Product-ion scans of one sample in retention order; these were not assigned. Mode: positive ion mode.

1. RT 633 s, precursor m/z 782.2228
HIGH, > 33 %:
117.0959; 175.1366; 186.1286; 380.2477; 389.2523; 409.2707; 409.7705; 438.2880; 438.7921; 447.2927; 467.3099; 496.3304; 505.3368; 525.3559; 554.3710; 621.4152; 679.4585; 737.5024

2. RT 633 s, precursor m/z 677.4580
HIGH, > 33 %:
677.4579
MID, 8–33 %:
447.2928
LOW, ≤ 8 %:
99.0857; 117.0958; 175.1359; 313.1998; 389.2526; 395.2545; 409.2654; 419.2610; 438.2897; 453.2950; 482.3156; 496.3305; 505.3317; 563.3732; 621.4167; 651.4256

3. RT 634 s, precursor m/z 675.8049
HIGH, > 33 %:
99.0849; 117.0958; 157.1271; 175.1355; 389.2497; 424.2762; 431.2818; 447.2939; 453.2943; 467.3116; 477.3037; 505.3362; 511.3336; 535.3434; 563.3760; 593.3895; 621.4180; 651.4231

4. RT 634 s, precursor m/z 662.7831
HIGH, > 33 %:
662.7820
MID, 8–33 %:
447.2942
LOW, ≤ 8 %:
117.0958; 175.1358; 375.2341; 389.2517; 402.2615; 409.2671; 431.2819; 433.2778; 438.2883; 460.3001; 489.3230; 491.3167; 549.3623; 563.3743; 607.4030; 621.4139

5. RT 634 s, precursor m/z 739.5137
HIGH, > 33 %:
99.0854; 117.0957; 175.1366; 432.2705; 519.3342; 563.3774; 609.3754; 679.4618; 735.8190; 735.9875; 736.1567; 736.2411; 736.4915; 737.4996
MID, 8–33 %:
87.0498; 157.1253; 505.3319; 621.4212

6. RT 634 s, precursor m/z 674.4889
HIGH, > 33 %:
117.0952; 157.1268; 175.1371; 233.1768; 313.2007; 389.2500; 395.2532; 409.2699; 424.2722; 438.2901; 447.2923; 453.2949; 467.3090; 467.8125; 505.3315; 563.3746; 621.4157; 671.5411

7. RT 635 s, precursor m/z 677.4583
HIGH, > 33 %:
677.4592
MID, 8–33 %:
447.2935
LOW, ≤ 8 %:
117.0959; 175.1372; 389.2527; 395.2526; 409.2686; 424.2737; 433.2772; 438.2918; 453.2959; 482.3162; 496.3293; 505.3335; 563.3745; 593.3864; 621.4138; 651.4268

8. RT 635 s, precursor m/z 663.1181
HIGH, > 33 %:
663.1174
LOW, ≤ 8 %:
117.0947; 373.2412; 375.2369; 389.2519; 402.2592; 409.2666; 431.2802; 433.2783; 438.2926; 447.2916; 460.3017; 467.3078; 491.3192; 505.3318; 563.3756; 607.4003; 621.4194

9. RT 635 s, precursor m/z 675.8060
HIGH, > 33 %:
87.0508; 117.0963; 175.1365; 313.1982; 389.2516; 409.2680; 409.7722; 419.2595; 424.2732; 438.2924; 447.2955; 477.3026; 505.3299; 535.3430; 563.3734; 593.3871; 621.4139; 651.4321

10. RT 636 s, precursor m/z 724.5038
HIGH, > 33 %:
99.0856; 115.0804; 117.0952; 157.1243; 175.1372; 233.1774; 409.2660; 438.2868; 447.2922; 449.2714; 468.3014; 563.3708; 621.4141; 679.4566; 681.4448; 709.4637; 721.4871; 722.1580

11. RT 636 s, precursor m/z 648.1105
HIGH, > 33 %:
648.1080
MID, 8–33 %:
447.2958; 505.3334
LOW, ≤ 8 %:
117.0951; 175.1382; 233.1797; 313.2017; 351.2259; 380.2476; 389.2508; 409.2688; 438.2911; 467.3080; 496.3271; 525.3506; 563.3740; 621.4177; 622.4233

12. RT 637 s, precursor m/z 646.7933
HIGH, > 33 %:
117.0961; 175.1372; 371.2421; 380.2513; 389.2538; 409.2728; 409.7735; 438.2902; 438.7948; 447.2968; 467.3123; 467.8149; 496.3356; 505.3392; 563.3778; 621.4214; 622.4260; 643.7756

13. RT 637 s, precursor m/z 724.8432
HIGH, > 33 %:
87.0502; 99.0866; 117.0970; 157.1269; 175.1377; 186.1276; 233.1789; 410.2592; 439.2808; 447.2968; 468.3070; 505.3411; 526.3466; 563.3818; 621.4202; 679.4638; 681.4498; 721.4941

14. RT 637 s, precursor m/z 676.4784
HIGH, > 33 %:
99.0869; 117.0964; 175.1373; 380.2536; 389.2544; 409.2720; 419.2644; 438.2943; 447.2971; 467.3171; 477.3062; 496.3367; 505.3362; 554.3809; 563.3788; 612.4138; 621.4224; 651.4309

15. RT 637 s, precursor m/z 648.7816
HIGH, > 33 %:
648.7806
MID, 8–33 %:
117.0964; 380.2508; 389.2543; 409.2720; 438.2909; 447.2971; 467.3138; 496.3356; 505.3381; 563.3788; 621.4229
LOW, ≤ 8 %:
175.1371; 313.2010; 351.2280; 409.7711; 467.8118; 525.3550

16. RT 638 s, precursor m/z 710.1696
HIGH, > 33 %:
117.0962; 157.1263; 175.1385; 233.1788; 389.2536; 409.2692; 447.2954; 463.2911; 475.3080; 504.3289; 505.3358; 563.3846; 621.4189; 679.4595; 695.4615; 706.8154; 707.1472; 707.4776

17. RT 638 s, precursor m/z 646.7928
HIGH, > 33 %:
117.0963; 175.1375; 313.2036; 380.2495; 389.2558; 409.2709; 438.2910; 447.2959; 467.3112; 496.3365; 505.3362; 563.3792; 621.4216
MID, 8–33 %:
331.2143; 409.7715; 438.7959; 467.8144; 525.3511

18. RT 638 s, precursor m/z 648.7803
HIGH, > 33 %:
648.7810
MID, 8–33 %:
380.2495; 389.2549; 409.2705; 438.2920; 438.7935; 447.2954; 467.3132; 496.3345; 505.3391; 563.3815; 621.4214
LOW, ≤ 8 %:
117.0959; 157.1091; 186.1286; 371.2483; 467.8180; 525.3547

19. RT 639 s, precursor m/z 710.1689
HIGH, > 33 %:
99.0858; 115.0811; 117.0969; 157.1282; 175.1383; 233.1773; 389.2551; 417.2691; 438.2902; 446.2889; 447.2959; 463.2900; 475.3056; 505.3371; 563.3762; 621.4211; 679.4604; 707.1456

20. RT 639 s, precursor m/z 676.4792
HIGH, > 33 %:
117.0970; 175.1353; 233.1782; 389.2574; 409.2697; 438.2885; 438.7935; 447.2949; 460.3056; 467.3109; 496.3380; 496.8377; 505.3359; 525.3535; 540.3590; 554.3738; 583.3994; 621.4205

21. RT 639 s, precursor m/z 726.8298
HIGH, > 33 %:
726.8293
MID, 8–33 %:
505.3372; 724.9975; 725.2435
LOW, ≤ 8 %:
87.0502; 117.0956; 175.1387; 409.2692; 438.2909; 439.2810; 447.2969; 468.2981; 496.3351; 497.3272; 526.3458; 555.3655; 563.3807; 621.4229

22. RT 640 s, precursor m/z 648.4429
HIGH, > 33 %:
648.4429
MID, 8–33 %:
447.2928; 505.3337; 621.4191
LOW, ≤ 8 %:
117.0954; 175.1376; 313.2006; 331.2116; 380.2469; 389.2523; 409.2680; 438.2893; 438.7925; 467.3115; 496.3328; 496.8339; 525.3530; 563.3747

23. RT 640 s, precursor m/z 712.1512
HIGH, > 33 %:
712.1529
MID, 8–33 %:
117.0957; 505.3355; 621.4161
LOW, ≤ 8 %:
388.2462; 389.2492; 409.2642; 417.2675; 446.2870; 447.2931; 467.3109; 475.3061; 496.3315; 504.3300; 562.3694; 563.3775; 695.4543; 710.4820

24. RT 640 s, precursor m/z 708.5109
HIGH, > 33 %:
117.0954; 157.1273; 175.1376; 233.1778; 347.2055; 380.2495; 389.2541; 405.2486; 409.2673; 446.2846; 447.2949; 475.3062; 504.3300; 505.3363; 563.3767; 621.4130; 679.4639; 706.4754

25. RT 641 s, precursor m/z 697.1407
HIGH, > 33 %:
697.1414
MID, 8–33 %:
679.4614
LOW, ≤ 8 %:
117.0957; 175.1392; 366.2295; 389.2538; 409.2658; 424.2752; 438.2912; 447.2924; 453.2977; 467.3113; 482.3191; 496.3346; 505.3371; 511.3322; 563.3762; 621.4130

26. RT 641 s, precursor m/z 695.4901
HIGH, > 33 %:
115.0810; 117.0964; 175.1383; 186.1286; 233.1777; 389.2523; 395.2534; 424.2732; 438.2884; 447.2926; 467.3124; 477.3044; 482.3142; 563.3773; 621.4212; 677.7101; 679.4604; 692.4718

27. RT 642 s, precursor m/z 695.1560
HIGH, > 33 %:
117.0957; 157.1262; 175.1377; 389.2549; 409.2680; 419.2631; 424.2738; 438.2924; 447.2939; 477.2981; 482.3159; 505.3340; 535.3448; 563.3774; 593.3894; 621.4177; 651.4288; 679.4640

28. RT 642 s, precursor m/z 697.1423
HIGH, > 33 %:
697.1407
LOW, ≤ 8 %:
99.0863; 117.0963; 175.1365; 389.2503; 409.2697; 419.2619; 424.2709; 438.2922; 447.2943; 467.3106; 477.3075; 505.3327; 535.3456; 563.3786; 621.4161; 651.4288; 679.4625

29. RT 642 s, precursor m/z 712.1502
HIGH, > 33 %:
712.1519
MID, 8–33 %:
117.0960; 389.2517; 409.2693; 417.2679; 447.2903; 475.3066; 505.3350; 621.4149; 679.4601
LOW, ≤ 8 %:
175.1372; 405.2486; 446.2859; 467.3111; 504.3275; 563.3763; 637.4172; 710.2338

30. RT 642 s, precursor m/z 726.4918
HIGH, > 33 %:
726.4920
LOW, ≤ 8 %:
117.0956; 157.1264; 175.1362; 186.1275; 381.2409; 389.2522; 391.2310; 409.2704; 410.2596; 439.2778; 447.2957; 449.2773; 505.3343; 563.3788; 584.3868; 621.4164; 679.4642

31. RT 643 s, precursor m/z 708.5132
HIGH, > 33 %:
117.0961; 175.1362; 409.2702; 417.2637; 438.2883; 446.2851; 447.2928; 467.3108; 475.3085; 505.3338; 563.3792; 621.4207; 637.4116; 679.4617; 695.4539; 706.1376; 706.4755; 706.8060

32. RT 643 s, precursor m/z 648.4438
HIGH, > 33 %:
648.4438
MID, 8–33 %:
389.2524; 409.2698; 438.2890; 447.2946; 621.4197
LOW, ≤ 8 %:
117.0961; 313.2011; 351.2299; 380.2485; 438.7921; 467.3122; 496.3332; 505.3355; 525.3546; 563.3758; 645.6796; 645.9285

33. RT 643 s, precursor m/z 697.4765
HIGH, > 33 %:
697.4763
MID, 8–33 %:
117.0958; 447.2928; 505.3375
LOW, ≤ 8 %:
175.1370; 380.2497; 389.2526; 409.2688; 419.2634; 424.2728; 438.2910; 453.2967; 467.3115; 482.3183; 563.3784; 621.4177; 651.4276; 679.4594

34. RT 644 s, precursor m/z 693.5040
HIGH, > 33 %:
117.0948; 157.1267; 175.1373; 226.9555; 389.2549; 395.2509; 409.2704; 419.2628; 438.2889; 447.2969; 477.3028; 482.3159; 505.3372; 511.3371; 563.3754; 621.4169; 651.4276; 679.4614

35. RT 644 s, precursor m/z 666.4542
HIGH, > 33 %:
663.1174; 663.4527; 663.7896; 666.4538
MID, 8–33 %:
226.9545; 648.1046; 648.4432; 662.7852; 662.9510; 664.1208
LOW, ≤ 8 %:
117.0963; 158.9697; 409.2689; 438.2910; 439.2843; 467.3116; 648.7730; 664.4604

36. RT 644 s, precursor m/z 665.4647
HIGH, > 33 %:
662.7853; 663.1194; 663.4524
MID, 8–33 %:
662.7056; 663.7873
LOW, ≤ 8 %:
115.0799; 158.9674; 175.1365; 226.9549; 389.2542; 409.2708; 496.3371; 554.3688; 648.1102; 648.4459; 662.4442; 662.9478; 663.1976

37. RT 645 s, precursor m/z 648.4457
HIGH, > 33 %:
648.4449
MID, 8–33 %:
389.2538; 447.2950
LOW, ≤ 8 %:
117.0960; 175.1373; 313.2014; 380.2483; 409.2699; 438.2914; 467.3121; 496.3309; 505.3384; 563.3775; 621.4186; 645.4311; 645.6776; 645.9304; 646.1772

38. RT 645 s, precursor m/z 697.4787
HIGH, > 33 %:
697.4788
MID, 8–33 %:
424.2745; 447.2975; 482.3167
LOW, ≤ 8 %:
117.0963; 366.2371; 380.2519; 389.2554; 395.2525; 409.2708; 419.2646; 438.2892; 453.2953; 505.3398; 511.3366; 535.3458; 563.3790; 679.4542

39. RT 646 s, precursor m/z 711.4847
HIGH, > 33 %:
711.4831
MID, 8–33 %:
117.0963; 446.2896; 447.2949; 621.4203
LOW, ≤ 8 %:
233.1776; 380.2491; 389.2512; 405.2482; 409.2689; 417.2667; 438.2917; 467.3136; 475.3097; 521.3311; 563.3741; 679.4614; 695.4595

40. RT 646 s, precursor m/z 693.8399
HIGH, > 33 %:
117.0962; 175.1378; 233.1792; 380.2495; 389.2528; 395.2526; 409.2697; 419.2656; 424.2767; 438.2910; 447.2971; 453.2962; 505.3364; 511.3421; 563.3765; 621.4198; 651.4286; 679.4624

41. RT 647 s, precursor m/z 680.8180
HIGH, > 33 %:
117.0961; 175.1375; 447.2979; 505.3359; 563.3759; 665.4463; 677.4544; 677.7072; 677.9595; 678.2120; 678.4543
MID, 8–33 %:
409.2721; 433.2798; 438.2919; 491.3173; 496.3335; 621.4175; 678.7084

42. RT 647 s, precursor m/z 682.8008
HIGH, > 33 %:
682.8023
MID, 8–33 %:
117.0957; 175.1375; 380.2492; 409.2690; 433.2791; 438.2904; 447.2943; 460.3037; 467.3105; 489.3277; 563.3770; 665.4479; 679.4571; 680.4694; 680.7211; 680.9694; 681.2234

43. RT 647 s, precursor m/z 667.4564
HIGH, > 33 %:
667.4570
MID, 8–33 %:
117.0968; 371.2439; 380.2515; 389.2524; 409.2722; 438.2931; 447.2978; 505.3391; 563.3775; 621.4198; 648.1096; 648.4467
LOW, ≤ 8 %:
175.1374; 438.7930; 467.3110; 496.3300; 554.3790

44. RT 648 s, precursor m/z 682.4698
HIGH, > 33 %:
682.4685
LOW, ≤ 8 %:
117.0964; 373.2409; 380.2491; 389.2544; 402.2630; 431.2846; 433.2811; 438.2905; 447.2940; 460.3054; 505.3376; 621.4199; 665.4482; 679.4630; 680.4691; 680.7220; 680.9689

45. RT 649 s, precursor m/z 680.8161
HIGH, > 33 %:
117.0954; 175.1377; 389.2546; 409.2694; 433.2795; 438.2914; 447.2966; 467.3135; 491.3214; 505.3388; 563.3810; 607.4025; 621.4177; 665.4507; 677.4592; 677.7120; 677.9599; 678.2155

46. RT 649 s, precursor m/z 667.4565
HIGH, > 33 %:
667.4576
MID, 8–33 %:
117.0959; 389.2534; 447.2957; 496.3345; 505.3382; 621.4240
LOW, ≤ 8 %:
175.1374; 186.1302; 380.2483; 409.2711; 409.7710; 438.2921; 438.7963; 467.3089; 525.3540; 554.3736; 563.3802

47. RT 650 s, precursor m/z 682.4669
HIGH, > 33 %:
682.4678
LOW, ≤ 8 %:
117.0959; 375.2372; 389.2532; 409.2702; 431.2821; 433.2792; 438.2915; 447.2966; 460.3034; 491.3195; 505.3354; 563.3755; 607.4037; 665.4448; 679.4614; 680.4684; 680.7196

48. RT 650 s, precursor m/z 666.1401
HIGH, > 33 %:
117.0967; 175.1368; 313.2007; 380.2482; 389.2523; 409.2692; 438.2908; 447.2944; 467.3110; 467.8118; 505.3350; 525.3546; 563.3753; 564.3848; 621.4189; 622.4212; 663.1212; 663.4532

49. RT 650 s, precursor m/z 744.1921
HIGH, > 33 %:
117.0960; 157.1274; 175.1354; 233.1804; 409.2690; 438.2878; 439.2824; 447.2938; 467.3099; 468.2999; 497.3220; 505.3314; 621.4169; 679.4603; 737.5074; 740.8350; 741.4990
MID, 8–33 %:
740.4854

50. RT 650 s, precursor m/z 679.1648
HIGH, > 33 %:
117.0952; 175.1358; 233.1791; 380.2533; 389.2526; 402.2611; 409.2691; 431.2807; 447.2948; 460.3041; 467.3113; 491.3209; 505.3358; 563.3823; 621.4180; 665.4469; 677.4143; 677.4564

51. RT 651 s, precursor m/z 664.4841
HIGH, > 33 %:
117.0963; 157.1262; 175.1366; 331.2124; 380.2501; 389.2546; 409.2710; 438.2893; 438.7916; 447.2953; 467.3119; 496.3328; 496.8360; 505.3369; 525.3530; 554.3712; 563.3768; 621.4188

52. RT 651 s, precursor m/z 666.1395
HIGH, > 33 %:
117.0957; 175.1376; 233.1775; 313.2035; 331.2116; 380.2490; 389.2536; 409.2711; 438.2912; 438.7911; 447.2952; 467.3141; 467.8119; 496.3336; 505.3376; 525.3552; 563.3779; 621.4186

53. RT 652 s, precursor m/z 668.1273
HIGH, > 33 %:
668.1266
MID, 8–33 %:
380.2468; 389.2535; 409.2689; 438.2916; 447.2955; 467.3116; 496.3318; 505.3340; 525.3510; 563.3785; 621.4177; 666.4548
LOW, ≤ 8 %:
117.0962; 175.1372; 371.2436; 438.7928; 467.8128

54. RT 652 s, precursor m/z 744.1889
HIGH, > 33 %:
117.0962; 175.1378; 233.1796; 389.2514; 391.2328; 410.2578; 438.2907; 439.2841; 447.2924; 449.2740; 468.3057; 497.3231; 526.3456; 563.3779; 621.4203; 737.5040; 739.4789; 740.4996

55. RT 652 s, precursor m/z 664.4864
HIGH, > 33 %:
117.0959; 175.1372; 233.1799; 313.2025; 351.2290; 380.2485; 389.2538; 409.2710; 438.2912; 438.7901; 447.2973; 467.3130; 496.3320; 496.8344; 505.3361; 525.3547; 563.3804; 621.4206

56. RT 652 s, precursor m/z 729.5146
HIGH, > 33 %:
99.0871; 117.0953; 175.1374; 233.1803; 389.2528; 405.2469; 446.2856; 447.2918; 467.3126; 475.3094; 504.3311; 505.3356; 521.3295; 563.3795; 679.4584; 726.4911; 727.4795; 727.9786

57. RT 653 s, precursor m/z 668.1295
HIGH, > 33 %:
668.1274
MID, 8–33 %:
117.0970; 380.2497; 389.2544; 409.2697; 438.2929; 447.2966; 467.3121; 496.3352; 505.3382; 563.3790; 621.4204; 666.4568
LOW, ≤ 8 %:
175.1381; 351.2286; 438.7907; 467.8160; 525.3540

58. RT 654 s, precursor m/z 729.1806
HIGH, > 33 %:
99.0863; 117.0958; 175.1381; 233.1798; 389.2546; 409.2728; 447.2945; 463.2874; 475.3086; 475.8132; 505.3345; 563.3807; 621.4246; 679.4628; 695.4586; 725.4963; 725.7424; 727.4774

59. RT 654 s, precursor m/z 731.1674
HIGH, > 33 %:
731.1679
LOW, ≤ 8 %:
99.0862; 117.0965; 157.1280; 175.1390; 359.2270; 389.2541; 409.2728; 417.2701; 438.2920; 446.2887; 447.2951; 475.3082; 504.3308; 505.3378; 533.3518; 621.4216; 727.9796

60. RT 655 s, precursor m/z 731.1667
HIGH, > 33 %:
731.1663
LOW, ≤ 8 %:
117.0961; 175.1381; 388.2493; 389.2559; 405.2467; 417.2659; 438.2912; 446.2879; 447.2965; 467.3111; 475.3072; 504.3271; 505.3347; 562.3703; 563.3813; 679.4656; 695.4579

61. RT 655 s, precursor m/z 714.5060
HIGH, > 33 %:
117.0968; 175.1379; 395.2528; 424.2748; 438.2887; 447.2940; 453.2966; 467.3120; 482.3156; 505.3340; 511.3383; 563.3762; 621.4218; 651.4346; 667.7985; 679.4601; 709.4706; 711.8197

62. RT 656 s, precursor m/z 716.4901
HIGH, > 33 %:
716.4918
MID, 8–33 %:
713.9833; 714.2383; 714.4865
LOW, ≤ 8 %:
117.0955; 157.1272; 389.2549; 424.2753; 438.2950; 447.2919; 477.3083; 482.3194; 496.3371; 505.3344; 511.3373; 535.3472; 679.4662; 709.4669

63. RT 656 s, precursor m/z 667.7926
HIGH, > 33 %:
667.7938
MID, 8–33 %:
389.2541; 447.2949
LOW, ≤ 8 %:
117.0964; 175.1374; 331.2134; 351.2295; 380.2505; 409.2703; 438.2921; 438.7959; 467.3111; 467.8134; 496.3340; 505.3366; 525.3517; 563.3797; 621.4227

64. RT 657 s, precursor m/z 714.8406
HIGH, > 33 %:
117.0966; 157.1269; 175.1372; 389.2536; 409.2742; 419.2641; 424.2754; 438.2858; 447.2960; 467.3155; 477.3082; 482.3175; 505.3365; 563.3816; 651.4332; 667.4601; 679.4637; 709.4732

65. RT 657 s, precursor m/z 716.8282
HIGH, > 33 %:
716.8266
MID, 8–33 %:
424.2762; 713.9882; 714.2350; 714.4847
LOW, ≤ 8 %:
117.0967; 361.2269; 389.2531; 419.2649; 438.2929; 447.2936; 453.2971; 482.3186; 505.3340; 511.3406; 621.4218; 679.4623; 714.7339

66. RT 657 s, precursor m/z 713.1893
HIGH, > 33 %:
117.0965; 175.1380; 233.1790; 389.2552; 395.2539; 409.2685; 424.2759; 438.2908; 447.2957; 453.2950; 467.3109; 482.3198; 505.3385; 563.3768; 621.4201; 651.4366; 679.4593; 709.4744

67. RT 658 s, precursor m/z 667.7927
HIGH, > 33 %:
667.7921
MID, 8–33 %:
447.2954
LOW, ≤ 8 %:
117.0962; 175.1376; 313.2027; 380.2491; 389.2535; 409.2693; 409.7705; 438.2925; 438.7935; 467.3150; 467.8118; 496.3352; 505.3361; 525.3505; 563.3782; 621.4194

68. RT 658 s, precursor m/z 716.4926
HIGH, > 33 %:
716.4906
MID, 8–33 %:
714.2363; 714.4823
LOW, ≤ 8 %:
117.0957; 419.2654; 424.2791; 438.2922; 447.2955; 453.2977; 482.3185; 496.3346; 505.3351; 511.3350; 563.3781; 569.3805; 679.4608; 713.9856; 714.7319

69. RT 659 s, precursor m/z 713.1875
HIGH, > 33 %:
117.0965; 157.1264; 175.1390; 380.2474; 409.2677; 419.2644; 424.2761; 438.2883; 447.2940; 467.3126; 482.3198; 505.3357; 563.3769; 569.3764; 621.4205; 651.4288; 679.4623; 709.4755

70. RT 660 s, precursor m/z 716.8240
HIGH, > 33 %:
716.8229
MID, 8–33 %:
409.2675; 438.2892; 447.2900; 467.3090; 482.3163; 713.9834; 714.2327; 714.4814; 714.7302
LOW, ≤ 8 %:
389.2532; 395.2532; 424.2744; 453.2955; 460.3032; 511.3368; 679.4575; 709.4730

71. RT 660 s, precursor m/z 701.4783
HIGH, > 33 %:
701.4790
MID, 8–33 %:
117.0962; 226.9553; 409.2696; 431.2838; 438.2891; 447.2933; 460.3020; 698.4519; 698.9575; 699.4694
LOW, ≤ 8 %:
87.0508; 157.1273; 380.2500; 402.2617; 505.3363; 621.4146; 679.4579

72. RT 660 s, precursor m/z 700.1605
HIGH, > 33 %:
117.0955; 157.1261; 175.1367; 226.9552; 389.2506; 431.2823; 438.2906; 438.7924; 447.2956; 460.3006; 467.3106; 489.3215; 496.3290; 505.3352; 563.3822; 621.4196; 679.4583; 698.4547

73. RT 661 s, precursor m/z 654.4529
HIGH, > 33 %:
651.4459; 651.6945; 651.9474; 652.1959
MID, 8–33 %:
87.0493; 99.0849; 117.0940; 158.9674; 175.1375; 216.9269; 226.9568; 389.2488; 417.2711; 447.2920; 468.3207; 496.3361; 621.4147; 652.4388

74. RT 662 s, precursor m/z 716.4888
HIGH, > 33 %:
716.4890
MID, 8–33 %:
713.9874; 714.2330; 714.4839
LOW, ≤ 8 %:
117.0954; 409.2692; 419.2640; 424.2731; 447.2946; 453.2982; 482.3146; 496.3314; 505.3352; 511.3381; 563.3798; 621.4166; 679.4581; 714.7366

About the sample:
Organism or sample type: Mus musculus
Acquired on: impact
Run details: extract: 50% methanol; latitude and longitude as deposited: 32.84 N, 117.26 W; treatment: Trypanosoma cruzi infection (CL+Luc); material: feces; time: day 0 post-infection; infection phase: pre; method: LC-MS C18 positive ESI, maXis Impact; health: Chagas disease (infected)
